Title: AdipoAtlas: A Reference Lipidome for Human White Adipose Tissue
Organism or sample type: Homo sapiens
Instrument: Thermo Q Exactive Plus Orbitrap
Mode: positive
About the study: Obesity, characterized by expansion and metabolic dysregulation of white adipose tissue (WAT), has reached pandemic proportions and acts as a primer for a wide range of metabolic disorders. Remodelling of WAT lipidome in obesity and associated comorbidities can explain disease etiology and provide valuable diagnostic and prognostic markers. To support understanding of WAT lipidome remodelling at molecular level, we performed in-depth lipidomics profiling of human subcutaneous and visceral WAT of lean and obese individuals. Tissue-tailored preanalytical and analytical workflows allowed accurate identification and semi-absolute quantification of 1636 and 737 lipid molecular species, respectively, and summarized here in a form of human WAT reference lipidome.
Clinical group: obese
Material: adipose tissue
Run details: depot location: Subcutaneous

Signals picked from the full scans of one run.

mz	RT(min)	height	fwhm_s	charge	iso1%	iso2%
158.972	5.16	2.0e6	2	-	-	-
452.277	5.16	8.6e5	2	-	-	-
223.063	5.17	6.8e5	4	-	-	-
165.051	5.20	2.4e6	2	1	6	16
199.999	5.20	2.1e6	2	-	-	-
183.061	5.20	1.6e6	2	-	-	-
202.994	5.20	1.2e6	2	-	-	-
201.072	5.20	8.4e5	2	-	-	-
430.264	5.20	7.8e5	2	2	43	-
217.049	5.20	7.5e5	2	-	-	-
423.275	5.21	3.4e6	2	2	39	-
719.466	5.21	2.0e6	2	2	73	-
741.479	5.21	1.8e6	2	2	63	-
697.452	5.21	8.8e5	2	2	72	-
465.787	5.21	8.7e5	2	-	-	-
675.439	5.21	8.0e5	2	2	68	-
733.481	5.21	7.6e5	2	2	61	-
755.494	5.21	6.2e5	2	2	97	-
167.093	5.25	1.0e6	3	-	-	-
423.275	5.27	3.6e6	4	2	41	-
151.098	5.27	3.5e6	4	-	-	-
180.978	5.27	9.1e5	3	-	-	-
321.290	5.27	9.0e5	3	1	22	-
206.140	5.27	6.4e5	7	-	-	-
222.055	5.27	6.2e5	6	-	-	-
186.995	5.28	2.5e6	2	-	-	-
175.985	5.28	2.3e6	5	1	5	45
231.116	5.28	1.4e6	5	-	-	-
194.140	5.28	6.9e5	7	-	-	-
180.124	5.28	6.4e5	7	-	-	-
155.129	5.28	5.6e5	7	-	-	-
162.969	5.28	5.2e5	2	-	-	-
175.098	5.31	1.1e6	12	-	-	-
167.129	5.31	1.0e6	7	-	-	-
202.109	5.31	8.6e5	9	1	11	-
152.118	5.31	5.9e5	11	-	-	-
151.098	5.32	2.9e6	4	-	-	-
153.113	5.32	2.8e6	7	-	-	-
719.466	5.32	2.7e6	3	2	71	-
741.479	5.32	2.4e6	3	2	78	-
192.124	5.32	1.6e6	7	-	-	-
628.426	5.32	1.0e6	3	1	33	-
204.124	5.32	8.2e5	10	-	-	-
755.494	5.32	8.0e5	3	2	76	-
179.129	5.32	6.7e5	7	-	-	-
697.452	5.32	6.6e5	3	2	89	-
169.108	5.32	6.5e5	3	-	-	-
675.440	5.32	6.5e5	3	2	57	-
222.055	5.32	6.1e5	2	-	-	-
467.763	5.32	6.0e5	3	2	49	-
217.119	5.32	5.9e5	10	-	-	-
499.286	5.32	5.9e5	3	-	-	-
235.012	5.32	5.6e5	3	-	-	-
733.481	5.32	5.3e5	3	2	54	-
581.300	5.32	5.1e5	2	-	-	-
470.241	5.32	4.8e5	3	-	-	-
763.492	5.32	4.8e5	3	-	-	-
211.012	5.33	3.3e6	3	-	-	-
165.051	5.33	3.0e6	3	1	7	14
199.999	5.33	2.5e6	3	-	-	-
186.995	5.33	2.1e6	3	-	-	-
183.061	5.33	2.0e6	3	1	12	15
158.972	5.33	1.4e6	3	-	-	-
202.994	5.33	1.3e6	3	-	-	-
176.023	5.33	1.3e6	5	-	-	-
452.278	5.33	1.0e6	3	2	42	-
222.005	5.33	8.9e5	3	-	-	-
201.072	5.33	8.8e5	3	-	-	-
193.986	5.33	8.0e5	3	-	-	-
217.049	5.33	8.0e5	7	-	-	-
430.265	5.33	7.6e5	3	2	43	-
203.995	5.33	5.4e5	6	-	-	-
161.968	5.33	5.2e5	7	-	-	-
297.991	5.33	5.1e5	3	-	-	-
161.082	5.35	2.3e6	7	-	-	-
200.093	5.36	5.2e5	16	-	-	-
151.098	5.37	3.7e6	3	-	-	-
165.113	5.37	2.4e6	11	-	-	-
167.093	5.37	1.2e6	13	1	9	7
202.109	5.37	9.5e5	3	-	-	-
231.135	5.37	5.2e5	10	-	-	-
175.098	5.38	1.1e6	3	-	-	-
763.492	5.39	4.9e5	3	-	-	-
161.082	5.41	1.7e6	2	-	-	-
202.109	5.41	5.5e5	3	-	-	-
223.064	5.41	5.3e5	6	-	-	-
151.098	5.42	2.9e6	2	-	-	-
211.012	5.43	3.8e6	2	1	5	4
199.999	5.43	3.0e6	3	-	-	-
465.286	5.43	2.9e6	2	2	42	-
741.479	5.43	2.3e6	2	2	77	-
719.466	5.43	1.8e6	2	2	71	-
202.994	5.43	1.5e6	2	-	-	-
452.278	5.43	1.4e6	2	2	48	-
176.023	5.43	1.3e6	3	-	-	-
763.492	5.43	1.2e6	2	2	73	-
201.072	5.43	1.0e6	2	-	-	-
222.005	5.43	9.9e5	5	-	-	-
217.050	5.43	9.9e5	2	-	-	-
755.494	5.43	8.3e5	2	2	105	-
